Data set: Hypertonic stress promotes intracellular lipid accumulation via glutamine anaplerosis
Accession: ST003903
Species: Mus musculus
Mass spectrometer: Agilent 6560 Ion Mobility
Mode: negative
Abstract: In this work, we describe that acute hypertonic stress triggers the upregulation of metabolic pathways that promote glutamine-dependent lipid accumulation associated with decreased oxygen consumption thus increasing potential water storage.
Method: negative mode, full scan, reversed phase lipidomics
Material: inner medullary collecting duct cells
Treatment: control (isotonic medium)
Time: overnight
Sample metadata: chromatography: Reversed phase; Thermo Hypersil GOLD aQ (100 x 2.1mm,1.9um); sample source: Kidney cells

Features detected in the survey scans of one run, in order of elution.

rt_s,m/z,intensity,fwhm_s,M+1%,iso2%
949,1035.7623,1.3e4,10,-,-
949,393.0096,1.2e4,45,-,-
949,429.0150,1.2e4,101,-,-
949,873.0533,1.0e4,105,-,-
949,155.0710,9.8e3,17,-,-
949,1037.0660,8.7e3,34,-,-
949,1192.7828,8.3e3,12,-,-
949,1057.0644,8.0e3,23,-,-
950,345.0052,1.3e4,42,-,-
950,264.9951,1.3e4,5,-,-
950,1085.0691,8.3e3,15,-,-
951,280.9931,1.7e4,14,-,-
951,333.0087,1.4e4,56,-,-
951,733.7272,1.1e4,4,-,-
951,1165.7627,9.6e3,15,-,-
951,621.5826,8.7e3,6,-,-
951,1039.0692,8.7e3,31,-,-
951,1055.0686,8.0e3,8,-,-
952,896.6732,1.6e4,30,60,-
952,1012.7707,1.2e4,9,-,-
952,266.9877,1.2e4,37,-,-
952,1191.7794,1.2e4,21,-,-
952,633.6180,9.0e3,7,-,-
952,1035.0653,8.7e3,32,-,-
952,1051.0665,7.8e3,10,-,-
953,814.6317,2.0e4,8,54,-
953,817.7962,1.9e4,32,52,-
953,409.0100,1.2e4,47,-,-
953,983.0622,9.4e3,41,-,-
953,212.9975,9.0e3,35,-,-
953,1063.0627,8.6e3,28,-,-
953,859.8098,8.5e3,5,-,-
953,1075.0641,8.2e3,17,-,-
954,267.0055,1.1e4,21,-,-
954,861.0532,1.1e4,35,-,-
954,218.9877,9.8e3,13,-,-
954,1043.0648,9.0e3,42,-,-
954,260.9952,8.9e3,7,-,-
955,852.6152,1.4e4,5,-,-
955,938.6829,1.3e4,11,72,-
955,231.0031,1.3e4,24,-,-
955,847.0521,1.2e4,98,-,-
955,1069.0701,9.2e3,10,-,-
955,1047.0630,8.8e3,37,-,-
955,229.0075,7.7e3,5,-,-
956,294.9966,1.3e4,17,-,-
956,815.7834,1.0e4,20,-,-
956,1025.0659,9.1e3,29,-,-
956,222.9992,8.9e3,19,-,-
956,1061.0621,8.6e3,19,-,-
956,1103.0652,8.2e3,19,-,-
956,1053.0686,7.9e3,29,-,-
957,988.7681,1.3e4,10,-,-
957,245.0019,1.3e4,34,-,-
957,292.9985,1.1e4,44,-,-
957,834.6524,1.0e4,5,-,-
957,265.0087,9.3e3,8,-,-
958,244.9855,1.8e4,34,-,-
958,337.0079,1.4e4,20,-,-
958,162.9826,1.2e4,165,-,-
958,185.0274,1.0e4,10,-,-
959,273.0092,1.4e4,42,-,-
959,176.9979,1.4e4,187,-,-
959,903.8260,1.2e4,104,-,-
959,209.0030,1.2e4,167,-,-
959,219.0040,9.6e3,18,-,-
959,891.8312,9.2e3,19,-,-
959,763.7159,8.4e3,13,-,-
959,961.8707,8.3e3,6,-,-
959,1059.0621,7.8e3,6,-,-
960,241.0068,1.5e4,86,-,-
960,173.0449,1.0e4,11,-,-
960,905.8412,9.6e3,17,-,-
961,243.1593,8.7e3,35,-,-
962,286.9932,1.5e4,7,-,-
962,287.0111,1.0e4,7,-,-
962,854.6283,9.2e3,4,-,-
963,829.7986,2.0e4,12,59,-
963,760.6207,1.9e4,8,-,-
963,940.6862,1.8e4,16,62,-
963,663.6297,8.6e3,43,-,-
963,733.7135,7.8e3,7,-,-
964,1030.7830,1.0e4,6,-,-
964,549.5247,8.4e3,14,-,-
964,255.0049,7.9e3,7,-,-
964,591.5717,7.9e3,16,-,-
965,873.8236,9.2e3,24,-,-
965,1687.3623,8.7e3,6,109,-
965,806.7653,8.3e3,6,-,-
966,831.8048,1.5e4,17,52,-
966,757.7425,1.0e4,5,-,-
966,854.6583,9.5e3,6,-,-
967,876.6800,1.9e4,20,62,-
968,577.5917,1.6e4,26,-,-
968,633.6180,9.6e3,23,-,-
968,956.6552,7.8e3,9,-,-
969,799.6686,1.9e4,19,65,-
969,745.7403,1.4e4,15,49,-
969,995.6641,1.3e4,23,-,-
969,777.7516,8.3e3,5,-,-
